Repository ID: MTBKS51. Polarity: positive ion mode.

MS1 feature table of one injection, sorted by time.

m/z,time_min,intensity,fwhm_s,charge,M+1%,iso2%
717.531,17.24,5.6e1,3,-,-,-
800.634,17.24,5.2e1,3,-,-,-
428.402,17.24,4.7e1,9,-,-,-
215.123,17.24,4.7e1,15,-,-,-
674.486,17.24,4.4e1,5,-,-,-
441.346,17.25,1.4e2,3,-,-,-
547.477,17.25,1.2e2,6,-,-,-
462.393,17.25,9.8e1,4,-,-,-
596.483,17.25,8.1e1,3,-,-,-
421.341,17.25,7.1e1,4,-,-,-
383.324,17.25,6.9e1,28,-,-,-
533.348,17.25,6.7e1,8,-,-,-
539.416,17.25,6.2e1,5,-,-,-
402.288,17.25,6.0e1,17,-,-,-
703.667,17.25,5.2e1,6,-,-,-
631.562,17.26,1.4e2,13,-,-,-
451.386,17.26,1.2e2,41,-,-,-
635.608,17.26,1.1e2,5,-,-,-
661.621,17.26,1.0e2,9,-,-,-
407.332,17.26,9.9e1,6,-,-,-
217.104,17.26,9.3e1,22,-,-,-
555.439,17.26,8.3e1,8,-,-,-
469.432,17.26,7.5e1,4,-,-,-
457.339,17.26,6.1e1,6,-,-,-
684.582,17.27,1.4e2,4,-,-,-
690.653,17.27,1.3e2,7,-,-,-
543.445,17.27,1.2e2,4,-,-,-
611.607,17.27,9.4e1,12,-,-,-
688.649,17.27,9.3e1,8,-,-,-
697.579,17.27,7.7e1,6,-,-,-
665.651,17.27,6.8e1,3,-,-,-
556.566,17.27,6.0e1,4,-,-,-
733.538,17.27,5.2e1,4,-,-,-
599.495,17.28,1.2e2,4,-,-,-
449.372,17.28,1.1e2,3,-,-,-
502.416,17.28,1.0e2,11,-,-,-
637.620,17.28,1.0e2,5,-,-,-
652.655,17.28,9.9e1,4,-,-,-
702.663,17.28,9.6e1,13,-,-,-
527.519,17.28,6.5e1,7,-,-,-
513.507,17.28,6.0e1,10,-,-,-
458.355,17.28,4.9e1,3,-,-,-
699.200,17.28,1.4e2,7,-,-,-
672.611,17.28,1.4e2,13,-,-,-
473.360,17.28,1.3e2,42,-,-,-
647.594,17.28,1.2e2,7,-,-,-
463.388,17.28,1.2e2,20,-,-,-
498.491,17.28,9.2e1,8,-,-,-
744.556,17.28,6.4e1,11,-,-,-
728.559,17.28,6.1e1,6,-,-,-
577.382,17.28,5.6e1,6,-,-,-
528.535,17.28,5.1e1,13,-,-,-
377.304,17.28,4.2e1,6,-,-,-
617.554,17.29,1.3e2,3,-,-,-
487.367,17.29,1.2e2,4,-,-,-
545.463,17.29,1.2e2,10,-,-,-
436.380,17.29,9.8e1,23,-,-,-
422.361,17.29,9.4e1,45,-,-,-
509.469,17.30,1.4e2,4,-,-,-
495.448,17.30,1.3e2,35,-,-,-
423.349,17.30,1.0e2,6,-,-,-
434.364,17.30,6.5e1,36,-,-,-
689.171,17.30,4.7e1,3,-,-,-
519.448,17.31,1.4e2,15,-,-,-
465.400,17.31,1.4e2,43,-,-,-
658.596,17.31,1.3e2,19,-,-,-
503.418,17.31,1.2e2,12,-,-,-
627.518,17.31,1.0e2,3,-,-,-
700.196,17.31,1.0e2,8,1,50,-
533.356,17.31,7.3e1,7,-,-,-
409.343,17.31,6.5e1,8,-,-,-
336.291,17.31,5.8e1,5,-,-,-
644.465,17.31,5.6e1,5,-,-,-
842.665,17.31,4.1e1,5,-,-,-
355.286,17.31,3.7e1,5,-,-,-
658.496,17.32,1.4e2,22,-,-,-
640.556,17.32,1.4e2,6,-,-,-
699.572,17.32,1.4e2,5,-,-,-
657.556,17.32,1.3e2,5,-,-,-
527.418,17.32,1.3e2,15,-,-,-
655.545,17.32,9.8e1,4,-,-,-
597.594,17.32,9.3e1,10,-,-,-
456.439,17.32,6.9e1,14,-,-,-
744.707,17.32,4.4e1,4,-,-,-
822.678,17.32,4.2e1,3,-,-,-
450.389,17.33,1.1e2,17,-,-,-
651.627,17.33,1.1e2,5,-,-,-
643.557,17.33,1.0e2,7,-,-,-
501.395,17.33,9.5e1,9,-,-,-
740.630,17.33,9.4e1,8,-,-,-
420.334,17.33,8.9e1,7,-,-,-
569.558,17.33,8.7e1,7,-,-,-
691.665,17.33,6.9e1,9,-,-,-
146.984,17.33,6.5e1,8,-,-,-
598.503,17.34,1.3e2,4,-,-,-
585.480,17.34,1.3e2,21,-,-,-
587.499,17.34,1.2e2,3,-,-,-
450.394,17.34,1.2e2,6,-,-,-
658.487,17.34,1.1e2,6,-,-,-
663.449,17.34,7.9e1,6,-,-,-
